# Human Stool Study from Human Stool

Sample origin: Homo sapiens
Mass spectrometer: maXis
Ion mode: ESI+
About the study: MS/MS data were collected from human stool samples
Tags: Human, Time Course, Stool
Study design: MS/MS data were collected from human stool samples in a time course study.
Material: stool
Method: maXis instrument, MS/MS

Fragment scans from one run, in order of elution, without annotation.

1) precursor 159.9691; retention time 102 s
	84.118(9)
	91.058(9)
	100.071(9)
	100.933(16)
	103.053(9)
	115.054(52)
	115.982(7)
	116.052(17)
	116.977(7)
	117.012(6)
	117.071(20)
	118.068(9)
	127.053(9)
	128.060(10)
	128.940(8)
	128.976(8)
	129.044(7)
	130.936(6)
	134.103(8)
	142.063(9)
	143.072(58)
	144.079(100)
	144.098(19)
	145.066(18)
	145.082(12)
	149.055(9)
	155.054(8)
	156.069(9)

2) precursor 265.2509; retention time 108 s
	45.967(4)
	76.958(5)
	93.072(4)
	96.050(4)
	96.081(4)
	102.049(5)
	103.056(31)
	104.057(4)
	105.076(4)
	120.082(100)
	121.085(14)
	128.066(4)
	135.118(4)
	136.907(4)
	141.100(4)
	146.068(4)
	146.970(4)
	151.003(5)
	154.059(4)
	155.008(5)
	159.051(4)
	163.992(4)
	166.891(4)
	172.006(4)
	184.151(4)
	186.125(5)
	189.054(4)
	191.121(4)

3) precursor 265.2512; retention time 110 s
	50.920(6)
	96.087(4)
	103.054(17)
	105.077(5)
	107.050(4)
	109.101(4)
	114.097(5)
	115.091(4)
	118.062(4)
	119.081(5)
	120.082(100)
	121.087(12)
	123.081(5)
	131.075(4)
	140.975(4)
	143.131(5)
	152.102(7)
	156.084(4)
	160.078(4)
	163.987(5)
	164.073(4)
	169.102(4)
	173.113(5)
	173.933(4)
	191.110(4)
	197.105(4)
	210.114(4)
	248.096(4)

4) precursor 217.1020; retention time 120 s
	87.019(10)
	97.927(7)
	98.009(6)
	110.076(6)
	127.057(10)
	127.985(9)
	129.055(7)
	129.899(8)
	130.925(8)
	134.059(9)
	135.928(14)
	137.089(10)
	142.062(7)
	143.072(18)
	144.080(100)
	145.085(21)
	157.939(7)
	163.082(7)
	164.996(9)
	168.918(9)
	173.061(7)
	173.108(8)
	174.907(8)
	176.925(15)
	177.922(8)
	177.943(8)
	190.012(7)
	194.946(16)

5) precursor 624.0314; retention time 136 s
	331.956(4)
	393.971(4)
	455.986(4)
	475.995(5)
	477.991(9)
	540.007(15)
	541.007(4)
	558.014(6)
	622.030(100)

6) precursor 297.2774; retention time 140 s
	87.001(14)
	91.056(44)
	95.086(17)
	98.108(11)
	103.075(12)
	107.085(20)
	109.097(27)
	110.073(12)
	111.079(11)
	120.052(18)
	121.102(28)
	135.090(12)
	135.121(17)
	136.077(100)
	137.060(13)
	149.136(19)
	161.130(12)
	163.147(13)
	167.138(17)
	172.012(12)
	177.003(16)
	177.178(11)
	180.015(12)
	197.129(16)
	216.900(12)
	220.219(11)
	237.130(17)
	247.239(12)

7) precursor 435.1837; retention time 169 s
	114.093(10)
	127.086(17)
	129.103(20)
	130.053(12)
	136.070(16)
	142.046(11)
	142.100(12)
	144.077(11)
	152.062(10)
	157.104(12)
	159.113(15)
	159.974(11)
	171.116(10)
	196.102(13)
	208.022(11)
	210.131(13)
	236.079(13)
	256.902(16)
	261.131(11)
	262.173(11)
	287.121(13)
	326.179(11)
	331.040(11)
	339.228(11)
	355.812(12)
	361.145(24)
	362.156(20)
	435.184(100)

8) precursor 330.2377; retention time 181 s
	119.049(46)
	120.081(29)
	121.063(19)
	123.028(14)
	126.096(12)
	128.070(16)
	130.064(16)
	132.078(13)
	136.076(100)
	137.082(18)
	142.022(14)
	155.154(12)
	158.102(12)
	159.091(12)
	173.128(16)
	185.164(83)
	197.104(13)
	197.189(18)
	203.018(12)
	215.139(13)
	224.104(17)
	231.171(22)
	233.145(18)
	240.139(15)
	256.130(19)
	286.109(16)
	299.212(12)
	310.124(13)

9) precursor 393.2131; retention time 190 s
	120.082(50)
	129.103(31)
	136.077(26)
	138.087(20)
	147.116(28)
	149.022(17)
	165.049(17)
	170.066(17)
	182.080(17)
	182.126(17)
	185.169(27)
	198.119(16)
	205.065(16)
	226.112(18)
	234.108(19)
	237.122(20)
	242.124(16)
	243.148(20)
	254.111(16)
	278.135(19)
	279.128(16)
	297.063(21)
	311.176(15)
	327.156(23)
	329.177(19)
	337.148(16)
	347.188(23)
	393.207(100)

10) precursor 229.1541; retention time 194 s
	127.054(5)
	128.052(4)
	153.059(6)
	154.065(44)
	155.067(14)
	179.061(3)
	180.067(5)
	181.076(100)
	182.078(30)
	183.081(4)
	199.087(48)
	200.088(18)

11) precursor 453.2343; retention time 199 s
	112.091(13)
	115.092(14)
	120.082(100)
	121.085(41)
	127.085(13)
	129.100(38)
	130.063(16)
	136.079(18)
	147.120(21)
	148.948(13)
	151.075(14)
	159.075(18)
	163.127(15)
	187.109(17)
	194.128(17)
	212.104(16)
	235.100(15)
	237.129(13)
	251.112(19)
	254.124(14)
	258.021(13)
	265.113(16)
	265.154(27)
	269.096(18)
	317.178(13)
	345.221(14)
	406.180(13)
	406.237(15)

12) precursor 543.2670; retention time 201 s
	110.072(36)
	111.072(5)
	136.077(7)
	155.085(4)
	171.148(7)
	182.082(5)
	187.071(5)
	195.088(18)
	196.089(4)
	220.108(4)
	233.129(4)
	237.133(9)
	279.133(100)
	280.137(18)
	296.132(5)
	302.097(5)
	322.151(5)
	324.130(6)
	336.203(18)
	337.209(7)
	373.132(5)
	393.221(6)
	421.142(5)
	439.155(24)
	440.159(6)
	482.199(11)
	510.195(14)
	511.195(5)

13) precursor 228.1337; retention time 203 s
	128.051(4)
	145.063(4)
	146.059(3)
	153.055(4)
	154.065(48)
	155.068(12)
	170.054(4)
	180.066(4)
	181.075(100)
	182.078(13)
	183.087(3)
	199.087(61)
	200.088(18)
	209.068(7)

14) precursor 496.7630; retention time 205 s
	120.082(90)
	129.102(75)
	136.074(25)
	141.105(32)
	158.097(68)
	185.161(32)
	186.122(74)
	187.131(32)
	188.104(28)
	203.118(89)
	204.126(49)
	205.102(32)
	212.105(35)
	217.118(100)
	227.097(29)
	229.154(30)
	238.122(26)
	251.122(80)
	264.126(29)
	266.119(24)
	279.103(26)
	285.192(28)
	297.109(26)
	327.231(25)
	344.169(26)
	356.266(32)
	453.286(30)
	494.285(26)

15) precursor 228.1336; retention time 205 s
	127.056(3)
	133.101(3)
	153.059(4)
	154.065(47)
	155.065(11)
	179.021(4)
	179.062(7)
	180.066(5)
	181.076(100)
	182.080(15)
	183.052(3)
	183.084(8)
	186.128(3)
	187.079(3)
	199.086(52)
	200.089(9)
	201.092(4)
	206.156(3)

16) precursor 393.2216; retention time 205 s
	110.071(28)
	120.082(32)
	128.107(85)
	129.102(30)
	136.077(100)
	147.111(23)
	158.098(24)
	160.100(25)
	173.126(23)
	214.108(19)
	215.122(20)
	229.152(29)
	230.136(35)
	231.165(25)
	232.116(26)
	233.133(54)
	248.145(18)
	249.159(29)
	267.156(18)
	274.124(20)
	287.049(19)
	291.133(21)
	309.177(35)
	311.161(26)
	327.162(25)
	329.174(29)
	347.270(20)
	391.186(66)

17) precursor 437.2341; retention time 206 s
	102.055(9)
	113.074(6)
	120.078(10)
	129.102(14)
	136.080(15)
	138.087(6)
	138.110(6)
	141.958(6)
	143.140(7)
	170.045(6)
	171.075(11)
	173.089(13)
	203.125(7)
	215.140(9)
	221.097(7)
	239.075(8)
	242.118(6)
	242.150(7)
	252.167(6)
	293.152(7)
	308.168(6)
	314.214(7)
	319.163(7)
	329.169(7)
	337.173(6)
	342.220(7)
	435.259(7)
	437.236(100)

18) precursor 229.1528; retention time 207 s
	107.050(4)
	110.071(4)
	118.063(8)
	127.053(8)
	128.047(6)
	130.067(8)
	134.034(5)
	136.062(4)
	138.077(5)
	141.097(5)
	145.042(5)
	153.052(7)
	154.065(41)
	154.090(5)
	155.064(18)
	158.918(4)
	161.100(5)
	179.136(5)
	180.064(6)
	181.024(5)
	181.076(100)
	181.107(5)
	182.080(21)
	199.086(46)
	200.087(17)
	214.091(5)
	221.134(5)
	227.081(6)

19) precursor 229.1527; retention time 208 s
	110.914(5)
	118.111(5)
	123.951(5)
	124.111(5)
	128.045(5)
	129.054(6)
	139.008(5)
	141.059(5)
	153.051(9)
	154.065(62)
	154.093(5)
	155.068(14)
	157.084(5)
	167.074(5)
	171.108(5)
	180.066(5)
	181.075(100)
	182.079(19)
	183.100(6)
	184.111(7)
	189.038(5)
	193.018(4)
	194.133(5)
	198.088(5)
	199.086(49)
	200.091(16)
	208.064(5)
	221.034(5)

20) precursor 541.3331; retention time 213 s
	101.072(20)
	129.123(11)
	155.075(9)
	157.133(32)
	158.136(11)
	164.125(9)
	167.079(10)
	175.107(14)
	181.098(17)
	183.147(18)
	185.127(42)
	186.133(15)
	202.158(14)
	207.984(9)
	209.094(11)
	216.094(10)
	229.119(9)
	229.154(100)
	230.159(16)
	232.128(13)
	267.068(10)
	268.140(9)
	279.141(10)
	291.953(10)
	297.155(13)
	313.185(15)
	339.202(19)
	514.823(9)

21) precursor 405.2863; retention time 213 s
	103.065(15)
	108.082(35)
	110.070(23)
	120.080(28)
	126.093(16)
	129.103(23)
	135.069(16)
	136.076(39)
	148.079(18)
	158.067(15)
	168.101(49)
	170.103(17)
	180.099(45)
	195.117(18)
	198.109(18)
	199.181(17)
	207.124(25)
	255.147(21)
	280.200(35)
	301.147(16)
	303.173(19)
	307.139(18)
	308.150(16)
	321.066(16)
	321.219(25)
	339.224(22)
	388.258(21)
	405.285(100)

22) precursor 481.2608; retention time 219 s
	108.044(8)
	120.082(23)
	129.105(14)
	130.067(7)
	136.077(11)
	143.121(11)
	155.082(8)
	187.105(11)
	188.042(7)
	195.127(7)
	197.110(9)
	200.124(8)
	204.073(7)
	205.093(7)
	223.103(10)
	225.077(7)
	260.187(7)
	265.159(7)
	285.017(8)
	286.046(7)
	287.018(16)
	340.974(7)
	342.972(10)
	351.226(7)
	360.981(9)
	372.110(7)
	447.734(7)
	481.261(100)

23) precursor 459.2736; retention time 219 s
	110.073(12)
	120.082(14)
	125.063(10)
	129.102(24)
	145.926(10)
	146.092(10)
	156.012(13)
	169.133(28)
	170.129(13)
	178.089(21)
	184.072(13)
	188.063(12)
	189.088(13)
	214.080(14)
	215.139(100)
	215.180(15)
	218.135(11)
	219.139(15)
	224.142(14)
	228.102(13)
	229.115(11)
	229.149(10)
	237.130(15)
	247.133(11)
	278.134(10)
	298.174(11)
	312.968(10)
	342.149(11)

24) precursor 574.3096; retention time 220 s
	92.050(5)
	108.045(8)
	109.048(4)
	120.081(15)
	129.102(16)
	136.076(5)
	156.011(100)
	157.014(19)
	158.008(19)
	185.166(5)
	200.140(4)
	213.158(8)
	215.137(4)
	225.170(6)
	243.137(7)
	253.169(4)
	265.151(6)
	285.022(38)
	286.025(13)
	287.017(52)
	288.019(20)
	289.016(4)
	296.212(5)
	368.190(6)
	376.986(4)
	385.217(16)
	386.224(10)
	551.286(4)

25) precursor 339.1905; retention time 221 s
	109.067(8)
	110.070(12)
	120.081(7)
	126.056(8)
	126.090(9)
	129.103(12)
	136.075(37)
	144.075(8)
	151.073(14)
	161.104(9)
	163.082(9)
	164.072(23)
	181.095(10)
	182.084(11)
	196.097(100)
	197.080(40)
	198.085(16)
	198.111(13)
	198.864(7)
	238.112(12)
	253.118(7)
	253.986(8)
	264.165(9)
	265.087(7)
	272.137(9)
	273.121(8)
	282.086(9)
	297.046(7)

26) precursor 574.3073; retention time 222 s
	108.045(14)
	109.046(13)
	120.081(23)
	121.082(11)
	129.103(20)
	130.108(16)
	132.011(11)
	156.012(100)
	157.014(21)
	158.010(16)
	185.165(12)
	187.107(16)
	187.130(12)
	215.149(13)
	225.171(12)
	231.102(11)
	243.132(10)
	244.139(12)
	273.124(11)
	285.021(42)
	286.029(12)
	287.019(93)
	288.026(13)
	312.160(10)
	374.175(10)
	385.218(28)
	386.224(11)
	410.145(10)

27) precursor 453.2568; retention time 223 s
	115.091(23)
	119.048(24)
	120.080(60)
	129.103(54)
	136.077(100)
	137.079(31)
	156.013(18)
	158.079(21)
	174.090(40)
	178.086(33)
	195.081(24)
	199.078(23)
	199.183(20)
	202.083(24)
	205.094(18)
	217.097(28)
	223.102(29)
	226.157(61)
	229.091(21)
	239.063(23)
	242.192(24)
	270.113(20)
	270.179(23)
	297.190(32)
	308.127(18)
	308.152(19)
	339.233(25)
	451.183(21)

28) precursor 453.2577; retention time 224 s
	91.058(25)
	110.065(16)
	120.081(24)
	129.104(49)
	130.103(16)
	134.064(18)
	136.076(100)
	137.079(22)
	151.088(18)
	156.011(15)
	158.088(18)
	159.090(24)
	166.086(19)
	186.084(31)
	193.091(19)
	195.077(20)
	202.080(20)
	202.141(14)
	223.111(30)
	226.115(17)
	226.158(26)
	227.065(15)
	246.121(24)
	341.141(15)
	358.996(15)
	360.980(15)
	373.297(16)
	406.213(18)

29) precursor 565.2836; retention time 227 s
	120.082(9)
	121.082(8)
	129.103(7)
	136.076(16)
	138.094(7)
	156.013(22)
	159.092(11)
	181.098(11)
	187.108(9)
	200.138(8)
	215.145(15)
	217.114(7)
	226.122(10)
	232.013(7)
	239.090(8)
	246.099(7)
	251.111(16)
	271.068(7)
	271.142(9)
	285.022(20)
	306.125(7)
	324.104(10)
	371.309(7)
	396.184(8)
	405.084(8)
	408.193(7)
	551.207(7)
	565.284(100)

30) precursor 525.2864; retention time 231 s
	120.080(29)
	129.101(24)
	132.085(18)
	136.074(23)
	137.060(29)
	143.117(21)
	171.111(19)
	177.053(38)
	185.163(23)
	187.108(26)
	199.125(19)
	200.136(25)
	201.121(19)
	228.132(43)
	249.156(23)
	263.131(20)
	277.157(26)
	279.130(28)
	282.083(24)
	284.196(26)
	327.152(25)
	334.212(23)
	341.213(19)
	345.241(19)
	346.163(23)
	366.102(19)
	380.201(26)
	525.289(100)

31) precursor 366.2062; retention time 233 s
	93.071(10)
	107.050(10)
	117.069(10)
	120.081(100)
	128.105(11)
	129.103(22)
	130.069(10)
	136.075(15)
	149.094(10)
	155.066(11)
	158.132(11)
	160.072(16)
	162.090(44)
	173.127(19)
	175.138(15)
	177.053(15)
	185.106(11)
	186.097(13)
	197.127(14)
	207.112(99)
	208.110(18)
	233.161(10)
	234.134(10)
	237.136(17)
	253.165(17)
	257.207(12)
	279.173(11)
	341.153(10)

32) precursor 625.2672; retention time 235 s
	159.087(5)
	172.108(5)
	186.130(6)
	187.102(4)
	248.984(7)
	260.101(5)
	277.157(6)
	289.154(5)
	289.938(5)
	290.929(4)
	331.956(5)
	351.961(5)
	359.126(5)
	393.971(5)
	415.975(6)
	455.991(9)
	475.998(9)
	476.991(7)
	477.993(9)
	540.005(24)
	541.010(7)
	558.013(7)
	609.261(5)
	622.026(100)
	622.108(9)
	623.033(57)
	623.277(6)
	625.265(35)

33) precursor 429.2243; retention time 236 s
	110.071(78)
	120.082(43)
	129.105(27)
	130.066(30)
	132.078(24)
	136.076(82)
	159.090(100)
	170.060(22)
	173.130(98)
	183.147(21)
	185.165(23)
	186.129(24)
	197.130(26)
	199.182(58)
	225.102(34)
	227.173(32)
	229.157(43)
	231.166(48)
	249.133(25)
	251.151(30)
	297.136(25)
	304.157(24)
	308.107(26)
	334.132(25)
	338.183(29)
	339.177(30)
	378.166(29)
	421.271(27)

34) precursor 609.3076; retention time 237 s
	83.910(11)
	109.011(12)
	120.081(40)
	155.072(12)
	169.096(11)
	179.035(12)
	185.069(12)
	187.076(13)
	187.111(21)
	200.133(12)
	215.144(17)
	219.079(14)
	229.118(13)
	247.161(12)
	249.162(14)
	254.093(11)
	263.100(13)
	279.132(13)
	315.149(12)
	366.076(13)
	389.855(12)
	433.813(12)
	439.128(12)
	449.996(11)
	485.235(13)
	602.427(12)
	607.341(20)
	609.307(100)

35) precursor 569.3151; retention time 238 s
	110.072(12)
	111.069(5)
	129.101(6)
	130.081(6)
	136.076(8)
	156.013(7)
	157.096(8)
	166.084(9)
	211.147(6)
	223.069(6)
	228.109(6)
	240.130(8)
	301.140(9)
	310.057(6)
	317.158(6)
	334.165(6)
	348.189(8)
	357.119(7)
	359.120(6)
	369.210(5)
	383.773(6)
	400.201(6)
	422.086(6)
	440.248(5)
	463.197(9)
	507.270(8)
	567.293(7)
	569.313(100)

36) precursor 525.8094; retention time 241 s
	129.104(79)
	136.077(76)
	166.088(22)
	169.099(37)
	173.128(70)
	183.111(21)
	183.150(27)
	187.107(31)
	197.103(26)
	199.105(46)
	201.123(53)
	202.130(23)
	215.141(40)
	217.137(24)
	227.102(62)
	228.169(23)
	229.121(23)
	229.156(100)
	230.158(42)
	247.120(23)
	279.137(22)
	293.109(20)
	319.110(24)
	326.168(28)
	425.265(21)
	425.759(46)
	426.251(26)
	437.153(20)

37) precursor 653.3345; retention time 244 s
	51.019(6)
	129.102(5)
	137.103(5)
	147.115(5)
	162.053(5)
	165.065(6)
	165.101(6)
	166.094(6)
	186.096(5)
	201.125(7)
	217.078(7)
	217.117(7)
	219.151(5)
	220.143(5)
	261.119(6)
	284.154(6)
	342.818(5)
	345.118(8)
	379.191(6)
	388.088(5)
	388.656(6)
	393.111(5)
	407.087(5)
	419.001(5)
	458.312(6)
	470.171(5)
	479.980(6)
	653.336(100)

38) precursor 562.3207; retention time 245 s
	120.081(13)
	129.103(9)
	136.078(7)
	143.115(11)
	157.098(19)
	162.098(9)
	185.090(19)
	185.124(8)
	187.109(10)
	201.123(10)
	207.110(10)
	213.120(7)
	215.137(100)
	216.138(12)
	220.107(7)
	227.069(8)
	229.158(11)
	233.164(28)
	235.108(11)
	245.209(9)
	261.161(24)
	262.159(7)
	269.073(8)
	279.137(10)
	284.158(10)
	302.171(35)
	332.160(8)
	355.200(8)

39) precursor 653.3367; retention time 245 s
	120.082(7)
	162.060(9)
	165.050(8)
	195.079(8)
	200.136(11)
	204.206(8)
	215.135(17)
	229.153(12)
	279.131(11)
	285.133(9)
	325.742(9)
	330.115(12)
	340.081(8)
	372.222(10)
	385.168(8)
	393.207(9)
	409.103(8)
	413.732(9)
	414.245(8)
	454.195(9)
	510.220(8)
	519.702(8)
	530.529(8)
	540.305(8)
	597.257(8)
	607.216(8)
	608.237(9)
	653.333(100)

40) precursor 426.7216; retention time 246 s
	107.049(18)
	113.091(15)
	120.082(16)
	129.104(31)
	130.065(18)
	131.082(18)
	132.080(29)
	133.082(27)
	136.074(37)
	159.090(100)
	160.093(16)
	169.080(15)
	170.060(35)
	171.092(19)
	173.132(24)
	186.090(15)
	187.086(17)
	197.104(46)
	217.107(16)
	225.171(24)
	227.178(17)
	244.112(31)
	252.101(19)
	285.191(19)
	312.186(21)
	319.192(18)
	345.223(17)
	367.158(18)

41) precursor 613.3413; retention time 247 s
	110.076(8)
	120.080(25)
	129.102(8)
	136.075(9)
	141.072(8)
	155.082(13)
	167.079(10)
	185.134(13)
	199.183(9)
	201.108(8)
	227.179(10)
	229.152(9)
	296.214(11)
	307.144(8)
	354.194(7)
	365.055(7)
	375.198(7)
	385.152(8)
	387.223(11)
	389.138(8)
	392.053(9)
	400.141(7)
	407.144(12)
	412.181(9)
	477.996(7)
	548.907(7)
	608.233(8)
	613.342(100)

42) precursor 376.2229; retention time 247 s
	63.048(16)
	120.082(100)
	121.084(25)
	153.133(15)
	156.073(14)
	168.097(15)
	169.129(22)
	172.118(42)
	174.130(15)
	187.149(16)
	191.059(14)
	200.086(16)
	200.130(18)
	217.135(42)
	219.035(20)
	219.146(23)
	220.150(21)
	223.143(22)
	225.099(15)
	229.157(17)
	235.120(24)
	251.064(21)
	253.115(18)
	253.147(17)
	271.107(16)
	282.080(15)
	366.731(15)
	374.163(14)

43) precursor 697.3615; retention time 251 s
	110.072(5)
	111.049(4)
	120.081(8)
	123.046(6)
	129.102(4)
	153.099(4)
	191.099(4)
	215.155(4)
	224.095(4)
	225.134(6)
	240.132(4)
	271.056(4)
	286.147(4)
	295.129(4)
	316.173(5)
	336.119(4)
	350.724(4)
	352.166(4)
	364.106(4)
	370.129(7)
	390.116(4)
	407.132(4)
	457.329(4)
	483.208(4)
	584.290(4)
	602.179(4)
	694.309(4)
	697.364(100)

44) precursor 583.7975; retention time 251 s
	120.085(28)
	129.102(35)
	136.075(24)
	143.115(22)
	151.057(18)
	156.079(30)
	162.088(21)
	171.116(36)
	173.126(21)
	189.124(23)
	199.179(59)
	200.134(27)
	209.091(23)
	215.144(25)
	227.173(27)
	229.155(100)
	231.151(24)
	232.083(21)
	235.057(19)
	237.078(21)
	247.121(22)
	272.158(21)
	298.095(18)
	336.147(40)
	340.186(23)
	354.180(19)
	456.204(19)
	527.219(25)

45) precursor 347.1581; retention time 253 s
	111.069(14)
	120.083(22)
	124.075(18)
	126.076(15)
	129.060(16)
	130.065(22)
	130.875(14)
	136.080(23)
	157.104(14)
	163.084(16)
	173.131(17)
	174.134(21)
	178.087(14)
	180.103(100)
	180.146(16)
	195.032(16)
	196.094(21)
	204.063(37)
	210.097(14)
	226.003(21)
	231.109(14)
	271.128(15)
	302.183(14)
	314.037(35)
	317.031(44)
	332.053(16)
	338.862(15)
	347.154(56)

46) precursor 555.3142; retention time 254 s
	129.103(13)
	147.074(6)
	155.078(9)
	169.095(6)
	183.151(12)
	195.114(6)
	195.147(6)
	215.141(8)
	217.124(6)
	221.134(8)
	228.140(8)
	229.154(100)
	230.156(20)
	231.158(7)
	232.123(6)
	244.129(6)
	256.126(7)
	258.104(6)
	266.113(7)
	284.123(10)
	301.146(7)
	355.155(9)
	367.163(6)
	395.155(6)
	412.179(14)
	413.177(7)
	478.241(7)
	493.215(7)

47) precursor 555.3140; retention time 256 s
	120.081(19)
	129.101(13)
	154.887(9)
	155.080(11)
	164.070(10)
	173.129(9)
	181.104(9)
	215.139(14)
	217.115(9)
	219.134(12)
	226.112(10)
	226.148(10)
	227.175(15)
	229.102(17)
	229.156(100)
	229.191(11)
	230.112(9)
	230.157(14)
	240.140(9)
	254.173(9)
	263.096(11)
	284.132(10)
	310.132(10)
	315.158(12)
	355.164(11)
	378.170(11)
	397.115(11)
	412.186(13)

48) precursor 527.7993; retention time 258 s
	120.083(17)
	136.076(27)
	152.142(18)
	157.109(15)
	164.119(18)
	165.059(15)
	171.145(15)
	173.130(32)
	187.106(100)
	188.112(13)
	199.146(27)
	200.109(18)
	211.144(19)
	215.137(28)
	216.140(18)
	223.120(16)
	229.119(15)
	229.153(17)
	230.158(20)
	235.119(13)
	243.141(18)
	250.856(13)
	258.150(13)
	301.156(19)
	343.163(22)
	396.121(13)
	458.193(57)
	492.825(13)

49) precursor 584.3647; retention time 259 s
	120.076(11)
	122.060(9)
	128.044(11)
	132.106(17)
	143.118(13)
	171.085(10)
	181.098(23)
	184.094(9)
	186.174(11)
	187.103(11)
	195.109(10)
	199.183(24)
	200.182(14)
	202.133(10)
	209.091(10)
	214.031(9)
	227.177(25)
	228.173(12)
	229.155(100)
	295.206(12)
	299.150(9)
	342.090(9)
	343.168(14)
	356.219(9)
	358.203(14)
	402.249(10)
	413.204(9)
	501.238(13)

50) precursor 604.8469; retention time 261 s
	102.059(17)
	104.054(17)
	111.090(12)
	121.085(17)
	129.102(17)
	136.082(21)
	147.111(18)
	185.167(18)
	205.105(15)
	229.110(16)
	229.155(100)
	230.157(24)
	231.103(17)
	266.123(13)
	273.131(12)
	274.197(12)
	285.134(12)
	315.193(12)
	334.096(13)
	344.106(12)
	350.956(12)
	399.440(12)
	406.034(15)
	421.123(12)
	474.712(12)
	486.131(13)
	507.790(12)
	532.385(12)

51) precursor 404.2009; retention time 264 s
	96.016(21)
	112.091(37)
	131.053(22)
	132.108(22)
	152.116(22)
	156.154(28)
	159.093(64)
	179.069(21)
	180.104(21)
	190.092(31)
	195.117(28)
	196.094(24)
	217.130(27)
	218.159(21)
	235.137(29)
	244.142(23)
	245.072(44)
	259.172(25)
	262.167(28)
	280.121(49)
	281.189(29)
	313.092(22)
	317.950(23)
	341.088(22)
	350.132(24)
	375.178(24)
	402.260(29)
	404.196(100)
